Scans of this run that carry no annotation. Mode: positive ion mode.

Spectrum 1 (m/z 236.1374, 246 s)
large (over 30%): 142.1243. medium (5 to 30%): 68.9694; 87.9417; 96.0206; 123.1201; 124.1081; 129.0695; 131.0443; 132.9056; 158.1637; 175.9971; 176.1106; 194.0085; 216.9327.

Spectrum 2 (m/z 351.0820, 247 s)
large (over 30%): 291.0637. medium (5 to 30%): 91.0524; 115.0521; 158.0536; 161.0530; 164.0602; 173.0417; 182.0261; 189.0394; 189.0668; 190.0753; 191.0837; 207.0794; 217.0658; 218.0658; 218.1687; 219.0692; 220.0838; 235.0832; 236.0791; 239.0888; 245.0625; 246.0605; 263.0696; 273.0450; 274.0557; 275.1177; 290.0592; 290.0932; 292.0662; 293.0875; 294.9510; 304.9509; 315.0716; 330.0488; 331.0331.

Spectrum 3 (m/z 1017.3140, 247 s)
large (over 30%): 313.0464; 355.0559; 373.0664; 391.0772; 520.1537. medium (5 to 30%): 130.0832; 312.0381; 314.0498; 356.0599; 374.0680; 392.0790; 521.1626. small (up to 5%): 113.0582; 121.9964; 152.0685; 169.9010; 170.0773; 206.9996; 219.8683; 286.2279; 291.0653; 293.1182; 297.0158; 305.8414; 306.0572; 313.9997; 315.0507; 316.0701; 334.7627; 358.0726; 375.0672; 391.0262; 409.0940; 422.0998; 522.1627; 538.1714.

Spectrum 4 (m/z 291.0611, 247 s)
large (over 30%): 133.0275; 189.0690; 190.0747; 217.0632; 235.0752; 291.0637. medium (5 to 30%): 54.0220; 63.9578; 90.9973; 91.0562; 105.0327; 115.0527; 143.0465; 165.0662; 176.0631; 178.0725; 179.0887; 179.9028; 188.9683; 202.0575; 202.0762; 205.0598; 206.0986; 207.0797; 208.0886; 210.0694; 212.0356; 218.0681; 221.0601; 245.0613; 247.0693; 256.8670; 263.0674; 273.0554; 274.0592; 289.0500.

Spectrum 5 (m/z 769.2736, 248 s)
large (over 30%): 291.0650. medium (5 to 30%): 113.0606; 130.0860; 230.0660; 272.1133; 273.1182; 292.0684; 333.0753. small (up to 5%): 112.0745; 131.0886; 148.0925; 202.0611; 204.0636; 231.0716; 244.1032; 263.0707; 293.0706; 334.0792; 335.0800.

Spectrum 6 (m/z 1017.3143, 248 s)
large (over 30%): 313.0465; 314.0555; 355.0526; 373.0678; 391.0749; 520.1536; 521.1598. medium (5 to 30%): 104.9734; 115.0608; 117.0461; 126.8631; 130.0847; 152.0758; 213.1532; 272.3025; 291.0605; 292.0597; 294.0920; 295.0812; 312.0381; 315.0462; 316.0160; 316.0555; 316.0811; 317.0850; 330.0527; 338.0507; 356.0586; 357.0649; 374.0831; 453.2592; 522.1857; 702.9172; 717.9840; 848.9258; 851.0497.

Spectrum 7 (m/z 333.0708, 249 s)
large (over 30%): 101.9508; 150.9268; 157.1518; 157.9913; 158.9283; 162.0880; 165.8011; 176.1505; 177.0604; 184.1080; 202.0584; 207.2032; 217.0661; 218.0660; 230.0599; 231.0724; 233.0949; 239.9975; 250.1742; 258.1225; 263.0642; 266.9166; 272.1219; 291.0642; 292.0743; 294.0973; 294.9069; 299.9908; 315.0684; 320.9818; 329.0085. medium (5 to 30%): 203.9812; 210.9504; 212.9643; 245.1001; 273.0716.

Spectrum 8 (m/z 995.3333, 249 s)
large (over 30%): 100.0883; 113.0585; 130.0910; 272.1289; 291.0633; 294.0884; 316.0785; 317.0677; 333.0814; 334.0711; 374.8964; 377.9992; 555.0282; 615.0869; 624.0491; 745.9362; 798.0122; 911.1807; 926.1177. medium (5 to 30%): 253.0884; 292.0767; 338.0669; 426.9888; 451.9931; 452.8822; 453.8696; 525.9890; 551.0682; 570.0114; 602.0262; 645.0970; 678.1680; 708.8824; 743.1066; 877.9340; 911.0786.

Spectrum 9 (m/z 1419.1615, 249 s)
large (over 30%): 130.0827; 291.0645; 292.0596; 294.0952; 316.0775; 333.0756; 998.9972. medium (5 to 30%): 113.0605; 139.0702; 192.0674; 212.9992; 224.7414; 287.1280; 289.7749; 291.9746; 293.0504; 297.3284; 313.0543; 317.0783; 318.0857; 325.2645; 373.0756; 459.5354; 618.1017; 622.3002; 663.9169; 808.4481; 860.4706; 908.2271; 921.9852; 1013.8612; 1132.8026; 1167.9672; 1323.7947; 1346.1206; 1417.0571.

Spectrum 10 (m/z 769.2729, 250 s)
large (over 30%): 272.1130; 291.0643. medium (5 to 30%): 76.9540; 113.0587; 113.0922; 113.9469; 130.0868; 131.0445; 143.9284; 148.0366; 202.0670; 203.0612; 230.0701; 266.9589; 273.1166; 274.1197; 292.0681; 293.0681; 294.0954; 298.9850; 309.1295; 333.0749; 334.0767; 384.9071; 398.9979; 454.0053; 581.1711; 616.0547. small (up to 5%): 114.0170; 131.0900; 179.1163; 262.0869; 292.1243; 498.1697; 499.9928; 685.0793.

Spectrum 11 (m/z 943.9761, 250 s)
large (over 30%): 294.0975; 316.0772. medium (5 to 30%): 172.0300; 245.1001; 262.1063; 285.0273; 295.0949; 312.0971; 316.1066; 332.0627; 338.1401; 346.0846; 354.0727; 399.1490; 401.0440; 456.6556; 475.1326; 480.4884; 549.5554; 553.1635; 561.2682; 597.1378; 599.1824; 600.1816; 613.0597; 617.5971; 619.1909; 621.1438; 626.6573; 646.4880; 703.2656; 711.2161; 735.8970; 743.0361; 914.1211; 929.2095.

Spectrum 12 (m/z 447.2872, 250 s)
large (over 30%): 73.9424; 102.0916; 162.0272; 171.1019; 187.9493; 195.0192; 196.1104; 202.0596; 203.0101; 205.9788; 212.0706; 224.0974; 237.1020; 238.2619; 256.8290; 264.0497; 272.0989; 272.1252; 286.0128; 294.0359; 296.0291; 300.0208; 307.3717; 313.1987; 316.8161; 318.0396; 323.9449; 351.9556; 359.2450; 363.9533; 371.0121; 372.0940; 373.1929; 387.2497; 421.9858; 445.2815.

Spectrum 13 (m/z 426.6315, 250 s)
large (over 30%): 120.0410; 122.0581; 139.0843; 143.0891; 157.0345; 157.9889; 158.0488; 159.0212; 174.9874; 175.0483; 175.9991; 176.0211; 185.0707; 202.0604; 203.0653; 215.0083; 216.1568; 217.0209; 229.1099; 230.0638; 240.0119; 244.0884; 251.0438; 256.0190; 257.0122; 258.0190; 272.1153; 275.0453; 277.0181; 295.0504; 305.9984; 322.0347; 334.0023; 368.9638; 397.0363; 398.0482.

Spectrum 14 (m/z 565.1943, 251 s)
large (over 30%): 294.0944. medium (5 to 30%): 112.9166; 136.0471; 151.1959; 195.0109; 202.0612; 204.0039; 226.0772; 227.9245; 238.0868; 240.0040; 244.1008; 247.0046; 252.0445; 253.0472; 262.0579; 265.1149; 272.1107; 273.0289; 282.0612; 282.1414; 286.8482; 295.0954; 296.1832; 313.1107; 326.9251; 328.0741; 358.9696; 392.0784; 397.1156; 410.4295; 411.0588; 416.1267; 443.1127; 460.1231; 461.9450.

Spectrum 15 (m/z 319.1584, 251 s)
large (over 30%): 114.0935; 126.0149; 133.0480; 174.0618; 180.0650; 181.0608; 200.0652; 206.0560; 226.9639; 275.0190. medium (5 to 30%): 101.8524; 120.0390; 125.0289; 131.0741; 132.0741; 145.0411; 147.0325; 147.9826; 153.0469; 159.0413; 172.0336; 173.0340; 173.9621; 183.0407; 185.0533; 191.0688; 198.0571; 199.0367; 201.9735; 202.0442; 214.0870; 243.1160; 274.0625; 279.0806; 286.8718; 287.1550.

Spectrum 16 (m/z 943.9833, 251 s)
large (over 30%): 132.9838; 274.0230; 294.0989; 316.0782; 344.8231; 698.7546; 703.5665; 764.9904; 943.9738. medium (5 to 30%): 215.8321; 222.1411; 289.0943; 307.0647; 362.8719; 422.8449; 426.6557; 433.0645; 462.0520; 521.9841; 540.8044; 621.1686; 639.9156; 648.3213; 659.7744; 661.0737; 667.9850; 669.3849; 671.1885; 679.9886; 704.7171; 753.9050; 815.1343; 817.8700; 851.0206; 877.7983; 929.7253.

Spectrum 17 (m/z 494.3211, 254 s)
large (over 30%): 71.9804; 119.0149; 147.1146; 149.0960; 149.1422; 159.1197; 163.1114; 165.1312; 173.1340; 177.1319; 179.1349; 187.1466; 188.1674; 189.1217; 192.1040; 193.1078; 202.1602; 213.1619; 242.9174; 265.8835; 291.0666; 291.0723; 381.1984; 381.2684; 402.3285; 467.1314. medium (5 to 30%): 110.1044; 171.1097; 191.8716; 194.0947; 209.0553; 215.0783; 245.1878; 274.9166; 292.8459; 294.0939.

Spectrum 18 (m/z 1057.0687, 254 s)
large (over 30%): 67.9796; 79.0228; 132.9080; 136.0720; 137.0658; 215.0608; 241.8824; 299.0882; 375.0022; 526.9938; 577.2286; 638.9340; 644.8644; 650.9795; 750.9511; 778.7039; 828.1250; 836.7159; 863.0238; 944.0059; 944.1765; 944.9952; 1011.9860. medium (5 to 30%): 284.3187; 373.2697; 566.2634; 618.7599; 640.7869; 665.4614; 676.5775; 680.8347; 700.6867; 850.9857; 925.8026; 930.4778; 961.9901.

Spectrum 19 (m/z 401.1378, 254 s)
large (over 30%): 109.0460; 221.0386; 222.0402; 230.9999; 233.0003; 235.0551; 236.0622; 255.0013; 271.0363; 272.0416; 273.0305; 331.1982; 356.1130; 357.1028; 401.1435. medium (5 to 30%): 82.0702; 99.0872; 123.0651; 124.0629; 128.0937; 139.0490; 139.1232; 143.1192; 152.8992; 159.0412; 164.0119; 202.1064; 209.9974; 210.0494; 223.0438; 238.0610; 251.1573; 256.0080; 256.9917; 274.0261; 328.1967.

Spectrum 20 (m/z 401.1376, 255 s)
large (over 30%): 128.0911; 139.1229; 221.0428; 231.0017; 236.0613; 238.0516; 256.0193; 271.0338; 273.0349; 331.1976. medium (5 to 30%): 90.8778; 95.0574; 105.0346; 110.1001; 127.0582; 127.0851; 129.0922; 169.1314; 192.9898; 203.0725; 204.0920; 217.9307; 221.9570; 222.0371; 222.9307; 232.0172; 244.1100; 245.0078; 270.0362; 274.0393; 275.0475; 287.1211; 335.1490; 341.2434; 356.0898; 356.1124.

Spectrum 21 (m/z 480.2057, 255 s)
large (over 30%): 148.1127; 166.1226; 269.1010; 270.1049; 299.0762; 315.0970; 316.1044; 359.1193. medium (5 to 30%): 91.0505; 123.1136; 126.0304; 148.0333; 153.0251; 159.1140; 180.0150; 180.0738; 182.0879; 196.1019; 221.1275; 226.0850; 239.0889; 242.0526; 263.0124; 267.0791; 268.0936; 270.0670; 283.0646; 285.0688; 287.1153; 290.8362; 297.0880; 298.0901; 298.0998; 298.1111; 315.8884; 350.1173.

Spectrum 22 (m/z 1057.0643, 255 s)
large (over 30%): 136.0726; 137.0821; 226.9488; 349.1199; 360.8688; 403.8949; 490.4878; 589.8689; 606.7037; 621.0443; 641.6888; 662.7683; 800.6848; 822.6637; 856.6326; 943.9875; 944.9750; 946.0853; 967.5724. medium (5 to 30%): 260.2372; 341.1791; 488.7167; 508.8930; 591.8041; 592.7681; 629.4254; 666.1905; 693.7333; 716.9919; 829.2535; 897.7001; 914.0002; 944.9286; 946.0119; 965.5612; 988.7811.

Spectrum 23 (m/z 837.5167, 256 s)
large (over 30%): 158.1168. medium (5 to 30%): 87.9213; 116.0749; 116.1077; 142.1240; 158.1589; 159.1083; 203.1292; 270.1815; 316.2034; 325.1962; 341.1074; 358.8525; 380.1653; 387.2220; 398.2676; 420.9640; 426.8857; 483.8316; 500.9187; 515.4244; 522.3545; 524.3421; 530.7790; 541.3505; 555.3562; 560.5137; 563.7415; 573.3758; 606.8900; 653.7194; 662.4455; 679.4225; 680.4061; 680.4264; 681.4682.

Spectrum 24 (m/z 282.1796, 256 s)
large (over 30%): 171.0966; 184.1115; 282.1780. medium (5 to 30%): 118.9923; 129.9711; 152.0733; 153.0690; 154.0639; 156.0781; 168.0821; 169.0823; 176.0051; 182.0853; 185.1139; 185.1925; 189.1326; 192.9207; 208.1124; 208.9488; 210.1298; 212.1488; 212.1836; 235.8439.

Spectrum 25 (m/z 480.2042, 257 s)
large (over 30%): 58.0170; 102.0895; 122.0294; 123.1158; 131.0535; 148.1095; 167.0901; 189.0122; 193.0948; 198.0829; 212.0821; 212.9322; 214.9819; 226.0842; 236.0884; 240.1118; 242.0759; 252.9046; 254.0839; 258.0936; 269.0800; 269.1053; 272.0752; 274.0623; 283.0714; 284.0937; 287.9784; 300.1043; 301.0989; 313.0858; 315.0986; 316.1031; 336.8381; 345.1149; 359.1178; 406.8287.

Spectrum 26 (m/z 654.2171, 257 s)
large (over 30%): 207.0673; 207.1072; 285.9856; 287.9859; 291.1655; 292.1692; 301.0348; 303.0189; 305.0077; 306.0121; 346.0450; 347.0608; 348.0449; 385.0522; 426.0759. medium (5 to 30%): 105.0713; 116.0899; 140.0506; 152.9828; 183.1584; 184.0457; 206.0628; 208.0754; 212.1372; 231.9838; 246.8981; 249.0137; 257.9912; 259.9900; 261.1499; 271.9904; 275.0187; 384.0345; 385.0252; 394.8695; 401.0956.

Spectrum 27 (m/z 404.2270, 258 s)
large (over 30%): 70.9708; 91.0555; 100.0445; 155.0033; 155.0779; 157.8637; 167.0722; 168.0755; 170.0984; 180.0098; 181.0822; 182.0965; 183.0947; 191.0867; 208.1006; 209.1054; 220.1112; 221.1224; 222.1207; 222.1388; 225.1354; 228.0957; 234.1353; 234.8760; 251.1586; 263.1190; 266.8710; 279.8525; 281.1326; 300.1734; 313.1761; 316.8515; 319.0377; 360.1849; 399.8292; 404.2304.

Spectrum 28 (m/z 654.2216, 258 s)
large (over 30%): 222.1073; 259.9934; 270.9706; 282.0544; 299.0036; 299.0468; 303.0203; 332.0372; 338.8908; 346.0533; 348.0552; 383.0399; 530.9764. medium (5 to 30%): 158.9634; 206.0613; 207.0772; 212.1431; 221.1039; 223.0794; 238.1082; 261.3044; 286.9762; 287.1280; 287.9819; 304.0308; 305.0138; 310.8290; 312.0197; 349.9648; 357.0564; 392.1966; 400.0999; 417.1423; 429.0765; 431.0578; 510.8303.

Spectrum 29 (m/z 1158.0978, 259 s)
large (over 30%): 237.1085; 238.1217. medium (5 to 30%): 63.0664; 136.0703; 151.0051; 166.8047; 185.7808; 227.1228; 236.1069; 238.1031; 239.0958; 273.1637; 287.0639; 456.3068; 459.8639; 528.0726; 709.8418; 751.6603; 784.7029; 785.5004; 835.4671; 851.2877; 859.6066; 863.2635; 880.1704; 882.7410; 903.0936; 914.8372; 915.0479; 928.7604; 943.9696; 963.3796; 976.8011; 1045.1213; 1090.6097; 1108.8206.

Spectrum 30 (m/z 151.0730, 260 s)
large (over 30%): 103.0490; 107.0721; 133.0595; 134.9419. medium (5 to 30%): 116.9322.

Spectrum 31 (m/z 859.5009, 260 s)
large (over 30%): 453.2701; 467.2777; 859.5125. medium (5 to 30%): 152.0390; 181.0500; 250.1174; 292.1583; 295.1393; 308.1888; 375.1024; 391.2505; 403.8190; 419.8297; 422.1248; 422.2379; 440.2472; 446.8788; 448.2853; 453.3100; 459.0618; 465.2920; 466.2954; 472.9916; 503.3005; 512.8341; 514.8373; 539.7772; 597.3592; 597.4052; 604.2991; 631.8598; 660.7255; 680.0870; 690.3668; 740.4556; 785.2773.

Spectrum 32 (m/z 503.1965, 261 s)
large (over 30%): 105.0326; 122.0584; 216.1124. medium (5 to 30%): 106.0353; 106.0611; 112.0890; 114.0573; 115.0757; 123.0298; 132.0443; 165.1993; 174.0986; 197.0703; 200.1249; 217.1165; 218.1336; 237.1172; 243.1259; 259.1724; 262.1191; 267.1768; 284.1408; 288.1609; 307.1449; 337.1781; 339.1400; 340.1304; 365.1694; 381.1751; 382.1745; 388.7944; 392.0902; 394.8183; 442.0699; 483.9149; 503.1962.

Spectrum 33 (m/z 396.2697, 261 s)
large (over 30%): 184.2086; 396.2730. medium (5 to 30%): 127.0447; 144.0956; 150.0966; 151.0368; 152.0414; 154.0557; 178.1267; 182.1901; 195.0726; 196.0643; 198.0467; 198.0691; 222.1291; 233.2438; 237.1111; 239.0121; 254.8774; 261.8936; 281.2060; 287.1246; 307.2007; 308.9824; 310.2433; 334.2387; 362.1216; 362.2379; 363.2018; 367.3673; 368.8681; 376.9087; 379.3625; 380.2470; 381.2101; 382.2017.

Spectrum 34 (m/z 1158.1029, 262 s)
large (over 30%): 237.1081. medium (5 to 30%): 78.0474; 118.8969; 161.0102; 181.9457; 219.0576; 235.1262; 236.0549; 237.1479; 238.1069; 239.1066; 239.1629; 246.1107; 255.1094; 287.7961; 452.9287; 538.4047; 585.7913; 596.7584; 623.7060; 625.7557; 727.7448; 798.8163; 799.9813; 801.6091; 884.3857; 927.6931; 944.0013; 944.9290. small (up to 5%): 172.0718; 254.0931; 549.8539; 842.8011; 843.6450; 943.6201; 994.9497.

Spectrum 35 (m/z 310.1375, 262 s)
large (over 30%): 160.9729. medium (5 to 30%): 123.0055; 123.0209; 126.0106; 128.0639; 143.0724; 152.8697; 161.9157; 161.9765; 162.9762; 163.9709; 173.0156; 193.0949; 203.9072; 205.0970; 222.9546; 240.0594; 242.0682; 268.9038; 277.0460.

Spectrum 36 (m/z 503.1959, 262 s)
large (over 30%): 95.0594; 98.0557; 105.0381; 106.0380; 110.0689; 112.0869; 122.0614; 122.0889; 149.8894; 174.0946; 192.0950; 199.9476; 201.1010; 216.1119; 219.1104; 225.0627; 225.1026; 234.1162; 237.1073; 244.1070; 261.1469; 287.1314; 291.2167; 323.1214; 331.2072; 333.1662; 339.1290; 339.8441; 340.1414; 341.1186; 382.1745; 398.9064; 410.7400; 480.2571; 500.8031; 503.2009.

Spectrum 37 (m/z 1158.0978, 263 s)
large (over 30%): 237.1086. medium (5 to 30%): 100.8844; 132.9906; 139.8435; 142.0126; 163.9431; 236.0305; 236.1742; 237.1565; 238.1176; 240.0903; 241.0164; 255.1094; 285.0777; 287.1280; 335.3896; 357.3799; 461.8252; 538.1646; 598.0087; 604.7739; 633.7725; 671.7249; 696.9930; 725.5826; 730.8786; 741.7073; 771.7213; 780.6102; 789.9249; 943.9939; 944.9740; 995.9232. small (up to 5%): 61.0593; 826.0643; 1093.5237.

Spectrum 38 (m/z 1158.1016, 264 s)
large (over 30%): 161.0128; 237.1098; 238.9475; 239.0866; 239.1199; 240.1243; 241.1401; 252.2026; 254.0456; 280.0125; 552.7376; 748.0306; 749.6265; 918.1636; 924.9431. medium (5 to 30%): 143.8759; 207.8656; 233.1071; 237.1479; 250.1805; 270.0279; 552.7844; 569.6789; 576.9133; 716.5821; 758.5959; 770.1741; 779.7375; 793.7672; 861.4109; 880.9149; 896.6275; 938.7414; 940.1873; 941.6587; 978.7930.

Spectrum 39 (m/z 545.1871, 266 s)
large (over 30%): 91.0544; 112.0806; 133.0320; 153.0026; 154.0804; 156.1404; 156.9473; 160.0671; 180.1086; 196.1410; 209.1187; 243.1440; 277.0693; 285.1853; 285.6830; 291.0667; 292.0665; 292.1039; 299.9287; 330.1541; 339.9653; 342.8670; 351.0120; 395.4792; 397.4806; 404.9879; 424.4550. medium (5 to 30%): 212.9092; 225.1265; 321.2137; 327.0115; 353.2081; 360.7670; 398.0602; 462.2104; 491.4489.

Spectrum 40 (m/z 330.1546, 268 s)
large (over 30%): 165.0661; 166.0759; 201.0485. medium (5 to 30%): 159.1165; 162.2095; 166.9975; 167.0757; 188.0747; 190.0754; 193.0699; 194.9079; 198.1250; 202.0450; 203.0419; 245.0438; 245.8983; 250.1740; 255.2047; 280.1022; 313.1774.

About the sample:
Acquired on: maXis
Run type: standard
Extract: methanol
Dose: 10 µM
Project: NIH Pharmacologically Active Library
Accession: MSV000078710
